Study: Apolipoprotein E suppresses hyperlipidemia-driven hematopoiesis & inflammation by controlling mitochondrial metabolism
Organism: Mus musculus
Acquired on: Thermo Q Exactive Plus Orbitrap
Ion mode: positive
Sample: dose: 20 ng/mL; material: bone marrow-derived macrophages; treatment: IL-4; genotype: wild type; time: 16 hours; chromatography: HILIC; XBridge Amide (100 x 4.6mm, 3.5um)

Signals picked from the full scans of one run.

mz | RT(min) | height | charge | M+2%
443.262 | 3.35 | 3.1e5 | - | -
238.165 | 3.35 | 3.0e5 | - | -
74.096 | 3.35 | 2.9e5 | - | -
283.190 | 3.35 | 2.9e5 | - | -
202.107 | 3.35 | 2.8e5 | - | -
411.178 | 3.35 | 2.7e5 | - | -
303.157 | 3.35 | 2.7e5 | - | -
311.184 | 3.35 | 2.6e5 | - | -
392.264 | 3.35 | 2.6e5 | - | -
311.148 | 3.35 | 2.5e5 | - | -
395.204 | 3.35 | 2.5e5 | - | -
355.152 | 3.35 | 2.5e5 | - | -
238.121 | 3.35 | 2.5e5 | - | -
283.118 | 3.35 | 2.5e5 | - | -
499.287 | 3.35 | 2.3e5 | - | -
413.251 | 3.35 | 2.2e5 | - | -
413.193 | 3.35 | 2.2e5 | - | -
319.248 | 3.35 | 1.9e5 | - | -
439.230 | 3.35 | 1.8e5 | - | -
303.217 | 3.35 | 1.8e5 | - | -
295.152 | 3.35 | 1.8e5 | - | -
193.122 | 3.35 | 1.7e5 | - | -
297.146 | 3.35 | 1.6e5 | - | -
380.264 | 3.35 | 1.5e5 | - | -
201.149 | 3.35 | 1.4e5 | - | -
159.102 | 3.35 | 1.3e5 | - | -
245.115 | 3.38 | 1.8e6 | - | -
229.141 | 3.38 | 9.7e5 | - | -
115.075 | 3.38 | 6.1e5 | - | -
231.159 | 3.38 | 5.6e5 | - | -
295.190 | 3.38 | 3.9e5 | - | -
195.138 | 3.38 | 3.4e5 | - | -
171.102 | 3.38 | 3.2e5 | - | -
197.117 | 3.38 | 2.8e5 | - | -
151.097 | 3.38 | 2.3e5 | - | -
202.144 | 3.38 | 1.9e5 | - | -
411.236 | 3.38 | 1.8e5 | - | -
323.183 | 3.38 | 1.6e5 | - | -
202.969 | 3.38 | 1.3e5 | - | -
444.295 | 3.41 | 7.9e5 | 1 | -
340.233 | 3.41 | 7.2e5 | - | -
345.188 | 3.41 | 7.2e5 | - | -
79.029 | 3.41 | 5.9e5 | - | -
239.164 | 3.41 | 5.8e5 | - | -
287.184 | 3.41 | 5.2e5 | - | -
198.149 | 3.41 | 5.0e5 | - | -
356.262 | 3.41 | 4.5e5 | - | -
323.207 | 3.41 | 4.2e5 | - | -
361.162 | 3.41 | 3.9e5 | - | -
249.206 | 3.41 | 3.5e5 | - | -
325.200 | 3.41 | 3.5e5 | - | -
373.295 | 3.41 | 3.4e5 | - | -
353.232 | 3.41 | 3.1e5 | - | -
259.191 | 3.41 | 3.1e5 | - | -
146.019 | 3.41 | 2.8e5 | - | -
94.053 | 3.41 | 2.8e5 | - | -
401.158 | 3.41 | 2.8e5 | - | -
325.237 | 3.41 | 2.6e5 | - | -
112.896 | 3.41 | 2.5e5 | - | -
367.152 | 3.41 | 2.5e5 | - | -
355.210 | 3.41 | 2.5e5 | - | -
260.149 | 3.41 | 2.4e5 | - | -
267.159 | 3.41 | 2.4e5 | - | -
297.205 | 3.41 | 2.4e5 | - | -
397.220 | 3.41 | 2.3e5 | - | -
297.168 | 3.41 | 2.2e5 | - | -
445.220 | 3.41 | 2.2e5 | - | -
269.136 | 3.41 | 2.2e5 | - | -
323.243 | 3.41 | 2.0e5 | - | -
415.173 | 3.41 | 1.9e5 | - | -
455.262 | 3.41 | 1.8e5 | - | -
315.192 | 3.41 | 1.7e5 | - | -
339.157 | 3.41 | 1.7e5 | - | -
278.196 | 3.41 | 1.7e5 | - | -
351.215 | 3.41 | 1.6e5 | - | -
385.258 | 3.41 | 1.6e5 | - | -
341.157 | 3.41 | 1.5e5 | - | -
84.057 | 3.41 | 1.4e5 | - | -
247.154 | 3.43 | 1.6e6 | - | -
165.051 | 3.43 | 1.6e6 | - | -
287.147 | 3.43 | 1.5e6 | - | -
330.246 | 3.43 | 1.3e6 | 1 | -
303.120 | 3.43 | 1.1e6 | - | -
345.131 | 3.43 | 9.6e5 | - | -
186.149 | 3.43 | 9.5e5 | - | -
324.202 | 3.43 | 8.6e5 | - | -
265.201 | 3.43 | 8.5e5 | - | -
141.091 | 3.43 | 6.8e5 | - | -
181.122 | 3.43 | 6.1e5 | - | -
60.045 | 3.43 | 5.9e5 | - | -
199.001 | 3.43 | 5.7e5 | - | -
313.162 | 3.43 | 5.5e5 | - | -
329.157 | 3.43 | 5.5e5 | - | -
182.058 | 3.43 | 5.2e5 | - | -
419.170 | 3.43 | 5.2e5 | - | -
284.207 | 3.43 | 5.0e5 | - | -
429.246 | 3.43 | 4.9e5 | - | -
385.220 | 3.43 | 4.5e5 | - | -
139.112 | 3.43 | 4.5e5 | - | -
299.162 | 3.43 | 4.4e5 | - | -
329.136 | 3.43 | 4.3e5 | - | -
359.147 | 3.43 | 4.3e5 | - | -
216.196 | 3.43 | 4.2e5 | - | -
313.200 | 3.43 | 4.0e5 | - | -
338.217 | 3.43 | 4.0e5 | - | -
313.237 | 3.43 | 3.4e5 | - | -
371.242 | 3.43 | 3.2e5 | - | -
318.227 | 3.43 | 3.2e5 | - | -
247.167 | 3.43 | 3.1e5 | - | -
183.062 | 3.43 | 3.0e5 | - | -
327.178 | 3.43 | 2.9e5 | - | -
157.086 | 3.43 | 2.8e5 | - | -
401.194 | 3.43 | 2.7e5 | - | -
343.172 | 3.43 | 2.7e5 | - | -
357.131 | 3.43 | 2.7e5 | - | -
237.149 | 3.43 | 2.6e5 | - | -
262.202 | 3.43 | 2.4e5 | - | -
343.152 | 3.43 | 2.3e5 | - | -
179.107 | 3.43 | 2.3e5 | - | -
487.287 | 3.43 | 2.3e5 | - | -
358.295 | 3.43 | 2.3e5 | - | -
131.070 | 3.43 | 2.3e5 | - | -
232.154 | 3.43 | 2.0e5 | - | -
234.170 | 3.43 | 2.0e5 | - | -
285.110 | 3.43 | 2.0e5 | - | -
369.188 | 3.43 | 1.9e5 | - | -
303.180 | 3.43 | 1.9e5 | - | -
122.096 | 3.43 | 1.9e5 | - | -
221.154 | 3.43 | 1.9e5 | - | -
399.199 | 3.43 | 1.8e5 | - | -
341.194 | 3.43 | 1.7e5 | - | -
281.090 | 3.43 | 1.7e5 | - | -
199.108 | 3.43 | 1.2e5 | - | -
181.029 | 3.46 | 1.4e6 | - | -
144.982 | 3.46 | 1.1e6 | - | -
265.165 | 3.46 | 7.2e5 | - | -
155.107 | 3.46 | 6.4e5 | - | -
371.204 | 3.46 | 5.7e5 | - | -
219.113 | 3.46 | 4.4e5 | - | -
336.201 | 3.46 | 3.8e5 | - | -
281.174 | 3.46 | 3.3e5 | - | -
289.163 | 3.46 | 3.0e5 | - | -
360.274 | 3.46 | 2.8e5 | - | -
273.147 | 3.46 | 2.4e5 | - | -
407.275 | 3.46 | 2.0e5 | - | -
133.105 | 3.46 | 1.9e5 | - | -
140.002 | 3.46 | 1.7e5 | - | -
374.289 | 3.46 | 1.5e5 | - | -
307.211 | 3.46 | 1.5e5 | - | -
403.173 | 3.49 | 1.2e6 | 1 | -
172.133 | 3.49 | 9.7e5 | - | -
208.154 | 3.49 | 9.7e5 | - | -
191.128 | 3.49 | 8.1e5 | - | -
117.091 | 3.49 | 7.5e5 | - | -
387.199 | 3.49 | 7.4e5 | - | -
175.133 | 3.49 | 7.4e5 | - | -
146.980 | 3.49 | 5.0e5 | - | -
401.214 | 3.49 | 4.7e5 | - | -
233.175 | 3.49 | 4.1e5 | - | -
62.795 | 3.49 | 3.8e5 | - | -
348.238 | 3.49 | 3.5e5 | - | -
306.191 | 3.49 | 3.5e5 | - | -
503.283 | 3.49 | 3.5e5 | - | -
299.185 | 3.49 | 3.2e5 | - | -
423.271 | 3.49 | 3.0e5 | - | -
183.102 | 3.49 | 3.0e5 | - | -
327.120 | 3.49 | 2.6e5 | - | -
365.254 | 3.49 | 2.2e5 | - | -
200.997 | 3.49 | 2.2e5 | - | -
405.248 | 3.49 | 2.1e5 | - | -
361.222 | 3.49 | 2.1e5 | - | -
86.096 | 3.49 | 2.0e5 | - | -
296.243 | 3.49 | 1.8e5 | - | -
363.237 | 3.49 | 1.7e5 | - | -
316.248 | 3.49 | 1.7e5 | - | -
218.943 | 3.49 | 1.4e5 | - | -
210.149 | 3.52 | 1.2e6 | - | -
382.243 | 3.52 | 1.1e6 | 1 | -
228.159 | 3.52 | 9.6e5 | - | -
196.170 | 3.52 | 7.2e5 | - | -
461.215 | 3.52 | 5.8e5 | - | -
436.196 | 3.52 | 5.3e5 | - | -
417.188 | 3.52 | 4.9e5 | - | -
371.146 | 3.52 | 3.8e5 | - | -
266.115 | 3.52 | 3.4e5 | - | -
215.183 | 3.52 | 3.4e5 | - | -
250.142 | 3.52 | 3.3e5 | - | -
309.238 | 3.52 | 3.1e5 | - | -
387.236 | 3.52 | 2.9e5 | - | -
346.259 | 3.52 | 2.8e5 | - | -
292.176 | 3.52 | 2.8e5 | - | -
459.257 | 3.52 | 2.5e5 | - | -
120.056 | 3.52 | 2.0e5 | - | -
304.175 | 3.52 | 2.0e5 | - | -
104.071 | 3.52 | 1.8e5 | - | -
463.289 | 3.52 | 1.7e5 | - | -
355.173 | 3.52 | 1.7e5 | - | -
351.193 | 3.52 | 1.7e5 | - | -
243.134 | 3.52 | 1.6e5 | - | -
130.086 | 3.52 | 1.4e5 | - | -
816.587 | 3.54 | 1.5e6 | - | -
864.646 | 3.54 | 1.4e6 | 1 | -
884.614 | 3.54 | 1.3e6 | - | -
880.583 | 3.54 | 1.2e6 | - | -
315.275 | 3.54 | 1.1e6 | - | -
848.650 | 3.54 | 9.1e5 | - | -
886.628 | 3.54 | 7.5e5 | - | -
350.217 | 3.54 | 6.3e5 | - | -
90.955 | 3.54 | 5.0e5 | - | -
67.042 | 3.54 | 4.3e5 | - | -
332.243 | 3.54 | 2.8e5 | - | -
423.258 | 3.54 | 2.5e5 | - | -
88.287 | 3.57 | 1.4e6 | - | -
88.400 | 3.57 | 1.3e6 | - | -
846.539 | 3.57 | 1.1e6 | 1 | -
372.347 | 3.57 | 9.0e5 | - | -
92.733 | 3.57 | 8.8e5 | - | -
90.064 | 3.57 | 7.3e5 | - | -
806.601 | 3.57 | 7.1e5 | - | -
807.606 | 3.57 | 6.5e5 | - | -
804.589 | 3.57 | 6.4e5 | - | -
88.399 | 3.57 | 6.3e5 | - | -
88.065 | 3.57 | 5.8e5 | - | -
848.614 | 3.57 | 4.5e5 | - | -
828.551 | 3.57 | 4.1e5 | - | -
92.731 | 3.57 | 3.7e5 | - | -
846.597 | 3.57 | 3.6e5 | - | -
261.074 | 3.57 | 3.2e5 | - | -
259.152 | 3.57 | 2.7e5 | - | -
88.624 | 3.57 | 2.0e5 | - | -
822.599 | 3.60 | 1.8e6 | 1 | -
820.583 | 3.60 | 1.7e6 | - | -
89.953 | 3.60 | 1.6e6 | - | -
89.618 | 3.60 | 1.2e6 | - | -
90.177 | 3.60 | 1.1e6 | - | -
240.144 | 3.60 | 1.1e6 | - | -
85.396 | 3.60 | 1.0e6 | - | -
824.614 | 3.60 | 9.9e5 | - | -
85.509 | 3.60 | 9.4e5 | - | -
89.952 | 3.60 | 8.4e5 | - | -
90.064 | 3.60 | 7.9e5 | - | -
284.170 | 3.60 | 7.7e5 | - | -
848.555 | 3.60 | 7.4e5 | - | -
503.458 | 3.60 | 6.8e5 | - | -
89.616 | 3.60 | 6.3e5 | - | -
85.508 | 3.60 | 5.4e5 | - | -
90.176 | 3.60 | 5.0e5 | - | -
85.174 | 3.60 | 3.8e5 | - | -
254.197 | 3.60 | 3.2e5 | - | -
328.197 | 3.60 | 3.0e5 | - | -
237.170 | 3.63 | 1.8e6 | - | -
89.840 | 3.63 | 1.4e6 | - | -
764.557 | 3.63 | 1.2e6 | 1 | -
87.061 | 3.63 | 1.2e6 | - | -
87.175 | 3.63 | 1.0e6 | - | -
820.526 | 3.63 | 1.0e6 | 1 | -
330.264 | 3.63 | 5.3e5 | - | -
86.839 | 3.63 | 3.2e5 | - | -
275.126 | 3.63 | 3.2e5 | - | -
802.536 | 3.63 | 2.9e5 | - | -
84.507 | 3.65 | 1.2e6 | - | -
87.511 | 3.65 | 1.0e6 | - | -
800.614 | 3.65 | 1.0e6 | 1 | -
87.398 | 3.65 | 1.0e6 | - | -
87.509 | 3.65 | 5.3e5 | - | -
87.287 | 3.65 | 5.2e5 | - | -
86.727 | 3.65 | 5.0e5 | - | -
87.173 | 3.65 | 3.4e5 | - | -
158.118 | 3.65 | 3.1e5 | - | -
790.537 | 3.68 | 1.2e6 | - | -
716.558 | 3.68 | 1.2e6 | 1 | -
84.283 | 3.68 | 1.1e6 | - | -
81.393 | 3.68 | 1.1e6 | - | -
798.537 | 3.68 | 9.8e5 | 1 | -
84.619 | 3.68 | 8.5e5 | - | -
738.543 | 3.68 | 8.2e5 | - | -
222.053 | 3.68 | 7.3e5 | - | -
713.530 | 3.68 | 4.3e5 | - | -
72.081 | 3.68 | 3.1e5 | - | -
90.091 | 3.68 | 2.9e5 | - | -
502.323 | 3.68 | 2.2e5 | - | -
690.543 | 3.71 | 1.1e6 | - | -
796.524 | 3.71 | 7.6e5 | - | -
722.511 | 3.71 | 6.1e5 | - | -
826.595 | 3.71 | 6.0e5 | - | -
468.192 | 3.71 | 5.5e5 | - | -
316.248 | 3.71 | 5.0e5 | - | -
702.540 | 3.71 | 3.3e5 | - | -
318.228 | 3.71 | 3.2e5 | - | -
693.529 | 3.74 | 3.1e5 | - | -
656.415 | 3.76 | 1.1e6 | - | -
666.198 | 3.76 | 9.1e5 | - | -
690.434 | 3.76 | 7.5e5 | - | -
700.328 | 3.76 | 7.5e5 | - | -
304.300 | 3.76 | 7.1e5 | - | -
656.302 | 3.76 | 6.8e5 | - | -
641.517 | 3.76 | 5.8e5 | - | -
724.789 | 3.76 | 5.5e5 | - | -
715.226 | 3.76 | 5.0e5 | - | -
700.664 | 3.76 | 4.3e5 | - | -
719.896 | 3.76 | 4.1e5 | - | -
700.105 | 3.76 | 3.8e5 | - | -
697.562 | 3.76 | 3.7e5 | - | -
636.510 | 3.76 | 3.1e5 | 3 | -
219.174 | 3.76 | 2.9e5 | - | -
693.936 | 3.76 | 2.7e5 | - | -
729.566 | 3.76 | 2.6e5 | - | -
659.041 | 3.76 | 1.5e5 | - | -
400.342 | 3.79 | 1.6e6 | 1 | -
522.356 | 3.79 | 1.6e6 | 1 | -
502.293 | 3.79 | 1.5e6 | 1 | -
367.132 | 3.79 | 1.2e6 | - | -
432.280 | 3.79 | 9.6e5 | - | -
476.307 | 3.79 | 9.0e5 | - | -
658.415 | 3.79 | 8.3e5 | - | -
426.358 | 3.79 | 8.1e5 | - | -
372.311 | 3.79 | 7.7e5 | - | -
544.340 | 3.79 | 7.7e5 | - | -
690.656 | 3.79 | 7.6e5 | - | -
482.361 | 3.79 | 7.3e5 | - | -
663.018 | 3.79 | 7.2e5 | - | -
675.869 | 3.79 | 7.1e5 | - | -
685.542 | 3.79 | 7.0e5 | 3 | -
331.205 | 3.79 | 6.9e5 | - | -
670.868 | 3.79 | 6.5e5 | 3 | -
680.873 | 3.79 | 6.5e5 | - | -
649.811 | 3.79 | 6.5e5 | - | -
654.313 | 3.79 | 6.5e5 | - | -
520.333 | 3.79 | 6.4e5 | - | -
671.723 | 3.79 | 6.3e5 | - | -
665.975 | 3.79 | 6.2e5 | - | -
695.437 | 3.79 | 6.2e5 | - | -
636.402 | 3.79 | 6.1e5 | - | -
641.006 | 3.79 | 6.0e5 | - | -
661.306 | 3.79 | 5.9e5 | - | -
700.218 | 3.79 | 5.7e5 | - | -
645.308 | 3.79 | 5.6e5 | - | -
641.628 | 3.79 | 5.6e5 | - | -
676.025 | 3.79 | 5.5e5 | - | -
661.418 | 3.79 | 5.4e5 | - | -
508.377 | 3.79 | 5.4e5 | - | -
645.408 | 3.79 | 5.3e5 | - | -
680.651 | 3.79 | 5.3e5 | - | -
689.333 | 3.79 | 4.8e5 | - | -
480.345 | 3.79 | 4.8e5 | - | -
667.120 | 3.79 | 4.5e5 | 2 | -
681.095 | 3.79 | 4.5e5 | - | -
434.339 | 3.79 | 4.4e5 | - | -
667.521 | 3.79 | 4.4e5 | - | -
288.217 | 3.79 | 4.3e5 | - | -
526.293 | 3.79 | 4.2e5 | - | -
646.631 | 3.79 | 4.2e5 | - | -
528.309 | 3.79 | 4.2e5 | - | -
494.324 | 3.79 | 4.2e5 | - | -
641.406 | 3.79 | 4.1e5 | - | -
564.359 | 3.79 | 4.1e5 | - | -
631.733 | 3.79 | 3.8e5 | - | -
656.638 | 3.79 | 3.7e5 | - | -
680.929 | 3.79 | 3.6e5 | - | -
641.106 | 3.79 | 3.5e5 | - | -
685.987 | 3.79 | 3.5e5 | - | -
332.207 | 3.79 | 3.3e5 | - | -
664.419 | 3.79 | 3.3e5 | - | -
398.327 | 3.79 | 3.2e5 | - | -
661.530 | 3.79 | 3.2e5 | - | -
676.227 | 3.79 | 3.2e5 | - | -
632.100 | 3.79 | 3.1e5 | - | -
702.640 | 3.79 | 3.0e5 | - | -
672.024 | 3.79 | 3.0e5 | - | -
287.222 | 3.79 | 3.0e5 | - | -
713.946 | 3.79 | 2.9e5 | - | -
627.064 | 3.79 | 2.9e5 | - | -
632.199 | 3.79 | 2.8e5 | - | -
702.941 | 3.79 | 2.8e5 | - | -
636.304 | 3.79 | 2.4e5 | - | -
626.953 | 3.79 | 2.2e5 | - | -
335.106 | 3.82 | 1.7e6 | - | -
309.127 | 3.82 | 1.6e6 | 1 | -
497.236 | 3.82 | 1.5e6 | - | -
453.210 | 3.82 | 1.2e6 | - | -
541.263 | 3.82 | 1.1e6 | - | -
352.133 | 3.82 | 8.1e5 | - | -
160.043 | 3.82 | 7.7e5 | - | -
409.183 | 3.82 | 6.5e5 | - | -
649.711 | 3.82 | 5.9e5 | - | -
482.325 | 3.82 | 5.5e5 | - | -
438.298 | 3.82 | 5.2e5 | - | -
274.201 | 3.82 | 5.0e5 | - | -
244.191 | 3.82 | 4.6e5 | - | -
466.329 | 3.82 | 3.8e5 | - | -
343.295 | 3.82 | 3.7e5 | - | -
272.186 | 3.82 | 3.3e5 | - | -
646.743 | 3.82 | 3.2e5 | - | -
481.262 | 3.82 | 2.9e5 | - | -
632.300 | 3.82 | 2.9e5 | - | -
636.703 | 3.82 | 2.8e5 | - | -
685.230 | 3.82 | 2.7e5 | - | -
706.942 | 3.82 | 2.6e5 | - | -
658.916 | 3.82 | 2.6e5 | - | -
480.309 | 3.82 | 2.5e5 | - | -
